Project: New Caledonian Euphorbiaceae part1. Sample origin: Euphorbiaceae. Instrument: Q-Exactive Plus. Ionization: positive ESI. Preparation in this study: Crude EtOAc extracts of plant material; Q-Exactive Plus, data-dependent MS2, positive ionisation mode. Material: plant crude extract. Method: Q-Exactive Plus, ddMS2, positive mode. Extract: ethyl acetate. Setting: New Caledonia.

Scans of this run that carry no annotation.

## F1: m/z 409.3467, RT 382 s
|m/z|Height|
|:-:|:-:|
|95.0858|100|
|121.1013|77|
|109.1013|72|
|107.0857|61|
|135.1168|60|
|161.1323|59|
|201.1635|55|
|147.1167|54|
|85.0652|54|
|81.0703|53|
|187.1480|52|
|149.1323|48|
|133.1011|46|
|123.1169|45|
|203.1792|45|
|189.1637|44|
|145.1010|43|
|175.1479|43|
|163.1479|42|
|119.0856|41|
|159.1166|38|
|137.1323|36|
|191.1794|34|
|173.1323|34|
|93.0702|32|
|205.1949|32|
|217.1949|29|
|105.0701|27|
|69.0704|24|
|409.3478|20|
|215.1790|20|
|177.1633|19|
|83.0859|17|
|131.0854|16|
|185.1325|15|
|171.1165|14|

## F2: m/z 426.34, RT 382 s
|m/z|Height|
|:-:|:-:|
|95.0859|100|
|121.1013|68|
|81.0703|67|
|109.1014|63|
|107.0858|63|
|147.1168|50|
|135.1168|49|
|133.1011|48|
|123.1169|45|
|119.0858|45|
|177.1639|41|
|175.1482|41|
|161.1327|41|
|189.1637|40|
|105.0702|35|
|187.1482|34|
|173.1325|33|
|149.1324|33|
|69.0704|31|
|93.0703|28|
|159.1168|28|
|137.1323|27|
|201.1634|26|
|83.0860|26|
|163.1482|25|
|64.0014|25|
|145.1013|23|
|215.1792|22|
|97.1016|22|
|203.1796|22|
|191.1793|21|
|213.1642|19|
|85.0652|18|
|243.2105|17|
|199.1481|15|
|55.0549|12|

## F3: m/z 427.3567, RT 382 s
|m/z|Height|
|:-:|:-:|
|95.0859|100|
|123.1170|75|
|121.1014|71|
|81.0704|69|
|107.0858|66|
|109.1014|59|
|135.1168|51|
|119.0858|50|
|133.1012|50|
|149.1325|49|
|147.1168|45|
|189.1637|45|
|175.1482|44|
|161.1326|40|
|159.1169|40|
|177.1639|37|
|187.1481|37|
|215.1792|36|
|243.2106|34|
|85.0653|34|
|213.1637|33|
|93.0703|33|
|145.1013|32|
|231.1746|31|
|173.1324|28|
|201.1634|28|
|137.1324|27|
|203.1796|27|
|163.1482|26|
|105.0702|23|
|69.0705|23|
|83.0860|19|
|271.2060|19|
|233.1897|19|
|191.1794|16|
|253.1944|14|

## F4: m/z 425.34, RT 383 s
|m/z|Height|
|:-:|:-:|
|95.0860|100|
|121.1013|76|
|109.1015|68|
|107.0859|62|
|81.0704|59|
|133.1014|58|
|135.1169|53|
|147.1168|51|
|119.0857|47|
|189.1639|45|
|175.1484|44|
|123.1170|44|
|161.1325|42|
|105.0702|36|
|137.1325|36|
|149.1326|34|
|187.1483|33|
|177.1638|33|
|69.0704|32|
|93.0703|31|
|201.1632|30|
|159.1169|30|
|145.1012|27|
|203.1795|25|
|83.0861|24|
|215.1796|24|
|173.1329|22|
|97.1016|22|
|163.1479|22|
|191.1795|21|
|63.9387|18|
|199.1478|16|
|185.1324|16|
|213.1635|16|
|55.0549|16|
|171.1166|16|

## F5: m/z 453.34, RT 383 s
|m/z|Height|
|:-:|:-:|
|109.1015|100|
|95.0859|90|
|121.1013|88|
|107.0859|80|
|133.1012|74|
|119.0857|73|
|175.1481|70|
|135.1169|64|
|159.1167|62|
|161.1325|61|
|453.3406|60|
|145.1013|60|
|81.0704|58|
|187.1485|55|
|147.1168|54|
|201.1641|52|
|123.1170|51|
|93.0704|51|
|64.0495|49|
|105.0703|49|
|173.1326|46|
|189.1638|44|
|149.1328|41|
|185.1325|41|
|69.0705|40|
|171.1161|36|
|163.1480|33|
|435.3255|33|
|199.1485|31|
|213.1639|31|
|131.0856|28|
|83.0862|28|
|205.1587|26|
|157.1012|26|
|215.1791|26|
|189.1279|25|

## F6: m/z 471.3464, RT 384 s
|m/z|Height|
|:-:|:-:|
|189.1635|100|
|95.0859|61|
|187.1481|55|
|109.1014|49|
|107.0857|44|
|121.1012|44|
|119.0858|37|
|133.1011|33|
|81.0704|32|
|173.1328|31|
|123.1170|30|
|203.1798|30|
|161.1321|30|
|69.0704|29|
|147.1168|29|
|201.1638|28|
|135.1167|27|
|163.1475|27|
|63.9661|26|
|175.1481|26|
|97.1016|25|
|215.1792|25|
|149.1326|23|
|229.1946|22|
|425.3418|19|
|83.0859|19|
|283.2419|18|
|145.1009|17|
|177.1634|17|
|159.1169|16|
|93.0702|15|
|105.0700|15|
|55.0548|15|
|137.1325|14|
|235.1688|14|
|199.1481|13|

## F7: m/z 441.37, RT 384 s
|m/z|Height|
|:-:|:-:|
|95.0859|100|
|109.1013|79|
|121.1012|70|
|107.0858|59|
|135.1168|57|
|123.1169|56|
|81.0704|55|
|133.1011|46|
|147.1167|44|
|161.1323|44|
|175.1481|41|
|187.1479|39|
|159.1169|37|
|149.1326|37|
|119.0856|36|
|93.0703|35|
|137.1324|33|
|201.1638|28|
|189.1636|28|
|145.1012|26|
|173.1325|26|
|69.0704|26|
|105.0701|25|
|163.1482|24|
|203.1795|21|
|83.0859|20|
|177.1639|20|
|191.1798|17|
|215.1793|16|
|131.0855|16|
|67.0549|15|
|185.1327|15|
|227.1793|15|
|188.1514|15|
|110.1049|14|
|202.1673|14|

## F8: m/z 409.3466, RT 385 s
|m/z|Height|
|:-:|:-:|
|95.0859|100|
|121.1013|96|
|107.0859|78|
|109.1014|75|
|189.1637|74|
|81.0704|73|
|187.1481|73|
|147.1168|62|
|135.1169|61|
|133.1012|60|
|177.1638|58|
|119.0857|56|
|161.1323|56|
|149.1323|55|
|201.1635|53|
|175.1482|51|
|123.1169|50|
|203.1796|50|
|159.1169|49|
|173.1323|45|
|163.1480|44|
|145.1011|43|
|85.0652|33|
|105.0702|33|
|93.0704|32|
|191.1793|31|
|69.0704|31|
|137.1325|28|
|63.8864|26|
|83.0861|25|
|205.1946|25|
|409.3484|25|
|131.0855|23|
|215.1795|23|
|171.1165|23|
|213.1639|21|

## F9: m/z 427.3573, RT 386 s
|m/z|Height|
|:-:|:-:|
|177.1636|100|
|95.0859|66|
|121.1013|65|
|107.0858|51|
|109.1014|47|
|81.0704|38|
|135.1168|36|
|203.1793|36|
|189.1635|30|
|149.1324|29|
|133.1011|28|
|175.1481|25|
|123.1169|24|
|97.1015|24|
|147.1169|21|
|93.0702|21|
|69.0705|21|
|119.0856|19|
|83.0859|17|
|105.0700|17|
|167.1064|16|
|161.1323|15|
|163.1481|14|
|191.1793|13|
|181.1220|13|
|55.0548|10|
|63.9343|10|
|178.1667|9|
|187.1478|8|
|149.0964|8|
|195.1370|7|
|115.0755|7|
|179.1065|6|
|57.0704|6|
|215.1791|6|
|137.1328|6|

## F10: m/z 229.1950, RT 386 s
|m/z|Height|
|:-:|:-:|
|229.1950|100|
|147.1167|34|
|173.1324|33|
|133.1012|25|
|95.0859|24|
|145.1012|16|
|159.1166|14|
|121.1012|13|
|187.1480|13|
|107.0857|11|
|131.0855|11|
|81.0703|11|
|135.1167|11|
|105.0702|10|
|109.1014|8|
|93.0702|8|
|119.0857|8|
|186.1400|6|
|201.1642|4|
|67.0547|3|
|83.0860|3|
|174.1356|3|
|149.1325|3|
|117.0699|3|
|148.1205|3|
|161.1324|3|
|91.0546|3|
|69.0705|3|
|55.0548|2|
|134.1042|2|
|188.1518|2|
|79.0546|2|
|123.1170|1|
|160.1208|1|
|146.1045|1|
|185.1323|1|

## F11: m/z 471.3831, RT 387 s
|m/z|Height|
|:-:|:-:|
|95.0859|100|
|121.1012|85|
|109.1014|73|
|107.0858|71|
|97.1015|71|
|177.1635|65|
|125.0961|53|
|133.1012|52|
|135.1166|51|
|201.1635|50|
|83.0861|47|
|175.1481|46|
|81.0703|45|
|189.1635|45|
|119.0857|45|
|187.1479|44|
|63.8864|43|
|147.1168|43|
|69.0705|38|
|203.1794|37|
|123.1170|37|
|161.1321|36|
|149.1324|36|
|105.0702|33|
|163.1479|30|
|173.1320|30|
|145.1011|29|
|55.0549|28|
|159.1163|28|
|93.0702|28|
|157.1225|27|
|215.1794|27|
|129.0912|25|
|181.1224|23|
|149.0961|21|
|191.1792|18|

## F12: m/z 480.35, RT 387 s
|m/z|Height|
|:-:|:-:|
|480.3524|100|
|121.1009|19|
|81.0704|18|
|109.1012|16|
|95.0860|14|
|59.9149|10|
|75.0401|9|

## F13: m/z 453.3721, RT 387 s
|m/z|Height|
|:-:|:-:|
|229.1950|100|
|121.1013|73|
|133.1012|72|
|109.1014|68|
|95.0858|61|
|107.0858|61|
|159.1167|58|
|201.1636|50|
|145.1012|48|
|161.1323|48|
|187.1479|46|
|147.1169|46|
|135.1168|44|
|173.1324|42|
|81.0703|42|
|189.1635|40|
|69.0704|38|
|149.1325|36|
|105.0702|33|
|215.1788|32|
|119.0858|32|
|175.1481|32|
|97.1016|31|
|131.0855|31|
|243.2102|31|
|123.1169|30|
|83.0860|29|
|203.1796|27|
|93.0703|25|
|163.1480|23|
|217.1947|22|
|199.1480|17|
|177.1633|17|
|117.0699|17|
|55.0548|16|
|149.0957|15|

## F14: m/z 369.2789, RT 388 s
|m/z|Height|
|:-:|:-:|
|95.0859|100|
|107.0858|99|
|121.1012|82|
|189.1637|80|
|119.0856|75|
|133.1012|74|
|179.1067|58|
|81.0704|58|
|109.1014|55|
|369.2784|54|
|147.1169|53|
|187.1480|45|
|135.1167|42|
|93.0703|41|
|105.0701|40|
|145.1012|39|
|159.1168|37|
|203.1795|36|
|201.1637|34|
|161.1324|33|
|173.1324|31|
|69.0704|30|
|231.1380|30|
|123.1169|30|
|171.1168|29|
|167.1068|29|
|149.1326|25|
|175.1479|25|
|165.0909|22|
|185.1324|21|
|193.1223|20|
|149.0958|19|
|131.0857|18|
|157.1010|17|
|309.2575|16|
|233.1537|16|

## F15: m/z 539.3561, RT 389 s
|m/z|Height|
|:-:|:-:|
|539.3564|100|
|81.0704|1|
|121.1014|1|
|67.0550|1|
|107.0856|1|
|213.2401|1|

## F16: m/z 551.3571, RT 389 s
|m/z|Height|
|:-:|:-:|
|551.3563|100|
|529.2994|23|
|528.3011|8|
|187.9774|7|
|511.2882|6|
|509.2750|2|
|510.2926|2|
|407.3156|2|
|527.2945|2|
|492.2811|2|
|95.0859|1|
|379.9395|1|
|464.4919|1|
|466.2555|1|
|271.0797|1|
|137.9480|1|

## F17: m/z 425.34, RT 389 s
|m/z|Height|
|:-:|:-:|
|95.0859|100|
|107.0858|84|
|109.1014|81|
|121.1013|74|
|81.0704|64|
|187.1482|59|
|189.1636|54|
|147.1168|53|
|135.1168|51|
|119.0858|49|
|133.1012|47|
|123.1170|44|
|175.1481|43|
|161.1324|43|
|201.1637|41|
|149.1325|39|
|177.1638|37|
|69.0705|35|
|93.0703|34|
|159.1166|33|
|97.1016|32|
|83.0860|31|
|145.1012|31|
|173.1328|28|
|105.0701|27|
|163.1482|27|
|137.1325|26|
|203.1796|24|
|131.0856|21|
|215.1796|20|
|55.0549|18|
|167.1072|17|
|67.0548|16|
|191.1802|15|
|185.1328|15|
|199.1484|15|

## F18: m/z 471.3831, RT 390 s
|m/z|Height|
|:-:|:-:|
|95.0861|100|
|109.1016|78|
|121.1015|71|
|107.0860|53|
|97.1016|53|
|135.1172|51|
|133.1014|49|
|81.0706|49|
|119.0856|48|
|161.1326|46|
|175.1482|44|
|189.1643|43|
|177.1640|42|
|149.1326|42|
|147.1172|41|
|201.1638|40|
|187.1484|37|
|83.0860|35|
|163.1480|34|
|69.0706|34|
|123.1167|34|
|159.1167|32|
|203.1796|32|
|93.0705|30|
|125.0964|27|
|145.1012|24|
|215.1803|24|
|105.0702|22|
|173.1324|19|
|205.1591|18|
|191.1796|17|
|157.1227|16|
|181.1227|15|
|149.0963|15|
|171.1169|14|
|131.0858|14|

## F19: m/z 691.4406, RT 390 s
|m/z|Height|
|:-:|:-:|
|691.4402|100|
|349.1990|27|
|405.2245|10|
|63.9992|9|
|423.2373|1|
|109.1017|1|
|350.2063|1|
|121.1020|1|
|95.0864|1|
|365.2308|1|
|673.4200|1|
|97.1017|1|
|118.1011|1|
|97.9415|1|
|97.0504|1|
|92.9289|1|
|354.6970|1|

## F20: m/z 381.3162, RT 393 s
|m/z|Height|
|:-:|:-:|
|95.0860|100|
|161.1326|86|
|81.0705|83|
|109.1016|72|
|107.0859|67|
|121.1014|67|
|135.1170|59|
|149.1327|56|
|133.1013|56|
|147.1170|54|
|175.1483|54|
|119.0858|47|
|189.1639|46|
|159.1170|43|
|123.1171|43|
|163.1481|41|
|381.3171|40|
|93.0703|37|
|187.1483|31|
|201.1641|30|
|173.1328|30|
|105.0703|28|
|145.1012|26|
|203.1796|26|
|363.3036|24|
|177.1637|24|
|83.0860|23|
|69.0705|23|
|227.1796|21|
|137.1325|20|
|67.0549|20|
|215.1796|18|
|191.1435|16|
|213.1633|16|
|131.0857|15|
|185.1326|15|

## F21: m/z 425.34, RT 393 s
|m/z|Height|
|:-:|:-:|
|95.0860|100|
|109.1015|71|
|121.1015|67|
|107.0859|65|
|135.1169|56|
|81.0705|53|
|133.1013|52|
|147.1169|47|
|119.0857|45|
|161.1325|45|
|149.1326|42|
|123.1170|39|
|191.1797|36|
|175.1484|35|
|189.1639|32|
|93.0703|31|
|159.1167|30|
|137.1326|30|
|187.1482|30|
|69.0705|28|
|203.1794|27|
|177.1638|27|
|173.1326|26|
|145.1013|25|
|163.1483|24|
|105.0703|24|
|201.1640|20|
|83.0860|19|
|215.1793|16|
|217.1951|16|
|97.1016|16|
|203.1431|14|
|131.0856|14|
|199.1483|12|
|67.0548|11|
|213.1634|11|

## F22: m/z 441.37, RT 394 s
|m/z|Height|
|:-:|:-:|
|95.0859|100|
|109.1014|83|
|121.1013|75|
|107.0858|66|
|135.1168|58|
|81.0704|55|
|123.1169|55|
|147.1167|49|
|133.1011|48|
|161.1324|41|
|119.0857|38|
|149.1324|37|
|175.1481|37|
|189.1638|35|
|69.0705|34|
|159.1165|30|
|187.1479|30|
|173.1326|30|
|93.0702|27|
|105.0701|27|
|203.1799|26|
|137.1324|26|
|145.1012|25|
|163.1484|24|
|97.1015|22|
|83.0860|22|
|201.1635|21|
|191.1793|20|
|177.1639|20|
|227.1793|19|
|185.1325|18|
|96.0891|17|
|353.2832|17|
|148.1199|16|
|110.1048|16|
|217.1947|15|

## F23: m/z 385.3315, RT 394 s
|m/z|Height|
|:-:|:-:|
|69.0705|100|
|83.0860|89|
|57.0706|80|
|97.1015|71|
|95.0859|55|
|71.0861|54|
|55.0550|49|
|81.0704|48|
|57.0342|34|
|121.1013|34|
|85.1017|29|
|109.1014|28|
|135.1168|27|
|67.0548|27|
|107.0859|26|
|93.0703|20|
|149.1324|19|
|111.1171|18|
|97.0652|17|
|111.0807|16|
|123.1169|13|
|63.9011|12|
|125.0963|12|
|139.1118|11|
|163.1481|9|
|79.0547|8|
|153.1272|6|
|137.1326|6|
|177.1635|5|
|83.0497|5|
|85.0653|5|
|101.0602|5|
|71.0497|5|
|161.1327|4|
|125.1327|3|
|147.1169|3|

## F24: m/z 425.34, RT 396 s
|m/z|Height|
|:-:|:-:|
|95.0859|100|
|121.1014|81|
|109.1014|80|
|107.0857|69|
|135.1168|63|
|81.0703|61|
|133.1012|58|
|175.1482|55|
|187.1484|54|
|119.0858|51|
|189.1638|49|
|123.1169|48|
|147.1167|48|
|161.1326|42|
|93.0702|41|
|201.1637|40|
|159.1169|37|
|145.1012|36|
|69.0705|34|
|137.1326|33|
|149.1326|32|
|173.1323|30|
|215.1795|25|
|97.1016|24|
|105.0703|24|
|229.1955|23|
|83.0860|23|
|163.1482|23|
|89.0602|23|
|122.1046|22|
|203.1798|20|
|131.0858|19|
|177.1642|19|
|199.1481|17|
|406.3557|17|
|190.1675|16|

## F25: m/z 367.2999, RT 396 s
|m/z|Height|
|:-:|:-:|
|147.1168|100|
|161.1324|52|
|95.0859|32|
|135.1169|29|
|133.1012|28|
|121.1014|27|
|107.0858|27|
|149.1323|25|
|105.0701|24|
|109.1014|23|
|119.0857|23|
|93.0703|23|
|81.0704|21|
|175.1481|18|
|145.1011|17|
|91.0546|16|
|367.2984|15|
|123.1168|14|
|159.1169|13|
|189.1637|12|
|229.1945|10|
|187.1481|9|
|173.1325|9|
|67.0549|9|
|163.1483|9|
|79.0545|8|
|231.1750|8|
|201.1639|7|
|215.1796|7|
|148.1202|7|
|213.1634|7|
|163.1116|7|
|69.0705|6|
|177.1273|6|
|131.0852|6|
|83.0860|5|

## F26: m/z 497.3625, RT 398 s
|m/z|Height|
|:-:|:-:|
|163.1481|100|
|121.1013|74|
|95.0860|72|
|135.1169|69|
|107.0858|65|
|109.1015|50|
|497.3650|49|
|81.0704|48|
|215.1793|46|
|119.0857|43|
|147.1165|41|
|161.1326|41|
|229.1952|39|
|133.1013|36|
|63.9366|36|
|187.1481|35|
|123.1172|32|
|201.1635|32|
|149.1325|30|
|173.1322|29|
|255.2099|28|
|189.1633|28|
|145.1013|28|
|175.1482|27|
|69.0706|26|
|159.1169|25|
|203.1795|22|
|269.2259|22|
|93.0703|20|
|391.3375|20|
|243.2102|19|
|105.0697|19|
|241.1947|16|
|177.1639|16|
|185.1325|15|
|137.1326|14|

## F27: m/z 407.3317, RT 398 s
|m/z|Height|
|:-:|:-:|
|95.0859|100|
|109.1014|75|
|121.1013|67|
|81.0704|59|
|107.0858|57|
|407.3288|53|
|135.1169|51|
|161.1324|41|
|123.1169|39|
|149.1324|39|
|147.1168|39|
|133.1012|38|
|119.0857|37|
|201.1637|36|
|159.1168|34|
|173.1325|33|
|187.1479|31|
|175.1480|31|
|189.1637|30|
|163.1481|28|
|93.0702|28|
|69.0705|28|
|215.1791|27|
|137.1325|24|
|63.9024|23|
|89.0601|23|
|145.1013|22|
|185.1321|22|
|203.1792|22|
|229.1947|19|
|213.1637|17|
|105.0702|17|
|83.0860|17|
|227.1790|17|
|171.1169|17|
|199.1483|17|

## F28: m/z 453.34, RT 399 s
|m/z|Height|
|:-:|:-:|
|95.0859|100|
|121.1014|95|
|109.1015|89|
|107.0859|88|
|133.1014|76|
|81.0704|66|
|159.1166|62|
|64.0123|61|
|119.0859|60|
|161.1323|60|
|135.1169|57|
|173.1322|57|
|147.1169|55|
|435.3261|54|
|145.1007|53|
|123.1171|47|
|187.1482|47|
|189.1635|41|
|453.3374|41|
|201.1638|41|
|417.3153|38|
|171.1169|38|
|185.1325|37|
|149.1323|36|
|105.0702|35|
|93.0704|33|
|69.0705|32|
|203.1434|32|
|189.1279|31|
|163.1488|30|
|203.1797|30|
|199.1481|29|
|83.0859|29|
|175.1479|29|
|177.1274|28|
|215.1794|26|

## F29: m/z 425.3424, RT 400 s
|m/z|Height|
|:-:|:-:|
|109.1015|100|
|95.0860|98|
|121.1014|74|
|81.0705|69|
|107.0859|66|
|123.1170|57|
|135.1167|56|
|133.1013|51|
|147.1167|46|
|175.1482|43|
|69.0704|42|
|187.1479|41|
|119.0856|40|
|149.1326|36|
|137.1326|36|
|161.1324|36|
|63.9349|36|
|173.1324|33|
|159.1169|32|
|97.1017|32|
|145.1013|31|
|189.1635|31|
|163.1481|31|
|105.0702|29|
|201.1636|28|
|93.0704|27|
|89.0602|25|
|83.0861|24|
|425.3383|22|
|131.0857|21|
|177.1637|20|
|203.1796|19|
|191.1802|18|
|215.1794|17|
|217.1944|17|
|55.0548|17|

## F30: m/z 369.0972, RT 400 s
|m/z|Height|
|:-:|:-:|
|351.0861|100|
|323.0910|34|
|291.0652|26|
|337.0706|22|
|352.0896|12|
|247.0754|11|
|95.0859|11|
|265.0855|10|
|280.0368|10|
|263.0695|9|
|355.0810|9|
|319.0598|8|
|81.0704|8|
|308.0669|8|
|121.1012|8|
|109.1015|8|
|262.0615|8|
|147.1166|7|
|219.0805|7|
|135.1169|7|
|107.0857|6|
|119.0856|6|
|123.1170|6|
|161.1321|5|
|327.0834|5|
|149.1324|5|
|191.1795|5|
|295.0606|5|
|309.0744|4|
|133.1013|4|
|293.0822|4|
|159.1171|4|
|93.0704|4|
|264.0760|4|
|324.0936|4|
|290.0562|4|

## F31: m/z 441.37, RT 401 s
|m/z|Height|
|:-:|:-:|
|95.0859|100|
|109.1014|90|
|121.1013|74|
|81.0704|63|
|107.0858|59|
|135.1168|53|
|123.1170|47|
|147.1167|46|
|69.0705|42|
|149.1325|41|
|133.1012|40|
|161.1326|40|
|119.0858|39|
|175.1480|32|
|159.1167|30|
|83.0860|29|
|145.1011|29|
|93.0702|28|
|163.1481|28|
|173.1324|28|
|189.1640|26|
|105.0701|24|
|201.1638|24|
|187.1481|24|
|203.1794|24|
|137.1324|22|
|55.0549|19|
|97.1016|19|
|215.1799|17|
|177.1641|17|
|96.0891|16|
|67.0549|16|
|110.1048|15|
|63.9796|15|
|185.1331|15|
|122.1048|15|

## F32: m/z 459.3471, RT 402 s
|m/z|Height|
|:-:|:-:|
|95.0858|100|
|109.1014|70|
|121.1013|64|
|81.0703|52|
|107.0858|52|
|135.1165|51|
|123.1170|44|
|133.1012|42|
|119.0855|39|
|149.1325|39|
|147.1171|39|
|161.1322|36|
|189.1639|33|
|441.3348|31|
|159.1166|31|
|163.1480|29|
|383.2952|28|
|173.1329|26|
|205.1589|25|
|177.1640|25|
|187.1480|24|
|69.0705|24|
|177.1268|23|
|215.1801|22|
|203.1798|22|
|201.1641|21|
|163.1119|21|
|93.0704|21|
|145.1013|21|
|137.1325|20|
|83.0860|20|
|175.1484|19|
|191.1798|18|
|105.0703|18|
|137.0963|17|
|283.2421|17|

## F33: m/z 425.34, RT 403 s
|m/z|Height|
|:-:|:-:|
|95.0859|100|
|109.1015|59|
|81.0704|56|
|121.1013|54|
|107.0858|47|
|135.1169|46|
|133.1012|39|
|137.1326|38|
|123.1170|37|
|119.0858|36|
|147.1169|35|
|161.1326|34|
|69.0705|30|
|149.1324|30|
|159.1167|29|
|175.1483|26|
|189.1637|26|
|173.1326|24|
|201.1638|24|
|187.1478|24|
|93.0702|23|
|145.1012|23|
|163.1481|21|
|83.0860|21|
|203.1797|20|
|191.1797|20|
|105.0703|19|
|177.1634|17|
|97.1015|16|
|215.1795|16|
|131.0857|13|
|213.1636|13|
|217.1952|13|
|185.1323|12|
|199.1475|12|
|67.0548|11|

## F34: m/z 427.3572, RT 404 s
|m/z|Height|
|:-:|:-:|
|95.0859|100|
|109.1014|68|
|121.1013|61|
|81.0703|54|
|135.1168|54|
|107.0858|51|
|83.0860|47|
|147.1168|42|
|123.1169|39|
|69.0705|38|
|133.1012|37|
|149.1324|36|
|161.1326|33|
|177.1637|31|
|189.1634|26|
|119.0856|25|
|175.1481|24|
|97.1015|24|
|163.1480|23|
|93.0702|22|
|137.1326|22|
|191.1796|21|
|105.0699|19|
|187.1482|19|
|203.1800|16|
|159.1166|16|
|57.0705|15|
|173.1324|15|
|201.1633|15|
|67.0548|14|
|145.1012|13|
|55.0549|13|
|207.1378|13|
|96.0892|11|
|111.0806|11|
|64.9788|11|

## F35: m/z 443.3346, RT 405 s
|m/z|Height|
|:-:|:-:|
|95.0859|100|
|121.1014|79|
|443.3369|78|
|109.1015|76|
|81.0704|69|
|135.1169|67|
|107.0858|55|
|69.0705|48|
|83.0861|45|
|133.1013|44|
|123.1170|40|
|149.1326|38|
|139.1116|35|
|93.0703|33|
|119.0856|31|
|67.0550|30|
|97.1016|29|
|57.0706|27|
|205.1951|27|
|161.1327|26|
|163.1486|25|
|147.1170|23|
|189.1641|23|
|97.0654|21|
|251.2003|21|
|203.1791|20|
|175.1486|20|
|145.1013|20|
|125.0964|18|
|173.1320|17|
|153.1274|17|
|187.1480|17|
|105.0701|17|
|159.1167|17|
|79.0547|16|
|71.0860|16|

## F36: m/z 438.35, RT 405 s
|m/z|Height|
|:-:|:-:|
|95.0859|100|
|121.1013|80|
|109.1014|77|
|133.1012|72|
|107.0858|70|
|135.1168|61|
|147.1167|59|
|81.0704|56|
|119.0857|53|
|123.1169|53|
|161.1325|46|
|189.1636|42|
|159.1167|42|
|201.1637|40|
|145.1011|39|
|175.1480|38|
|149.1325|37|
|173.1324|32|
|93.0703|32|
|187.1481|32|
|203.1793|30|
|215.1792|28|
|69.0704|27|
|163.1480|26|
|105.0702|26|
|137.0961|25|
|177.1637|25|
|137.1324|22|
|83.0859|21|
|97.1015|19|
|199.1481|17|
|131.0856|17|
|185.1324|17|
|149.0962|16|
|213.1635|16|
|191.1796|15|

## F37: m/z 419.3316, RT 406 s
|m/z|Height|
|:-:|:-:|
|137.0960|100|
|419.3301|86|
|121.1012|76|
|95.0858|67|
|109.1013|54|
|133.1010|53|
|107.0858|48|
|81.0703|45|
|135.1169|43|
|147.1165|41|
|123.1168|39|
|161.1326|39|
|159.1166|36|
|173.1324|36|
|119.0856|33|
|145.1011|32|
|187.1478|31|
|149.0963|31|
|199.1480|31|
|201.1634|30|
|93.0702|28|
|171.1170|28|
|163.1475|26|
|175.1481|25|
|213.1638|25|
|185.1324|25|
|149.1324|24|
|69.0703|24|
|105.0701|21|
|83.0860|20|
|227.1790|20|
|267.2097|20|
|191.1435|19|
|197.1326|19|
|333.2570|19|
|137.1325|19|

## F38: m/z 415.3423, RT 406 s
|m/z|Height|
|:-:|:-:|
|97.1015|100|
|125.0961|89|
|83.0859|71|
|81.0703|52|
|95.0859|51|
|69.0705|50|
|55.0549|45|
|107.0857|45|
|135.1168|44|
|121.1012|38|
|109.1013|36|
|149.1323|34|
|57.0706|33|
|67.0548|32|
|79.0548|23|
|219.2108|23|
|71.0860|22|
|93.0702|22|
|123.1169|21|
|163.1481|16|
|85.1016|15|
|143.1065|14|
|111.1170|14|
|97.0652|13|
|237.2213|13|
|139.1113|12|
|137.1324|12|
|111.0807|11|
|177.1636|10|
|147.1168|9|
|133.1011|9|
|69.0340|8|
|119.0857|8|
|85.0654|8|
|153.1275|8|
|161.1321|8|

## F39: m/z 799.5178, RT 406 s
|m/z|Height|
|:-:|:-:|
|383.2402|100|
|439.2663|49|
|799.5172|27|
|384.2432|11|
|440.2692|6|
|287.2212|6|
|81.0703|5|
|135.1167|4|
|109.1013|4|
|205.1956|3|
|223.2046|3|
|121.1013|3|
|95.0859|3|
|343.2487|3|
|83.0859|2|
|123.1164|2|

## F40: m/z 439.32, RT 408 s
|m/z|Height|
|:-:|:-:|
|95.0860|100|
|137.1326|79|
|81.0704|70|
|109.1015|54|
|123.1171|51|
|121.1014|29|
|107.0859|25|
|135.1170|21|
|213.1639|18|
|133.1013|17|
|187.1483|17|
|173.1327|17|
|147.1170|16|
|69.0705|15|
|149.1327|15|
|83.0861|15|
|161.1325|15|
|145.1013|14|
|199.1481|14|
|159.1167|14|
|119.0859|14|
|215.1795|13|
|201.1641|12|
|175.1484|12|
|67.0549|12|
|93.0704|11|
|105.0703|10|
|57.0706|10|
|185.1327|9|
|241.1953|9|
|393.3511|9|
|203.1795|9|
|255.2109|9|
|163.1482|9|
|131.0856|9|
|189.1638|8|
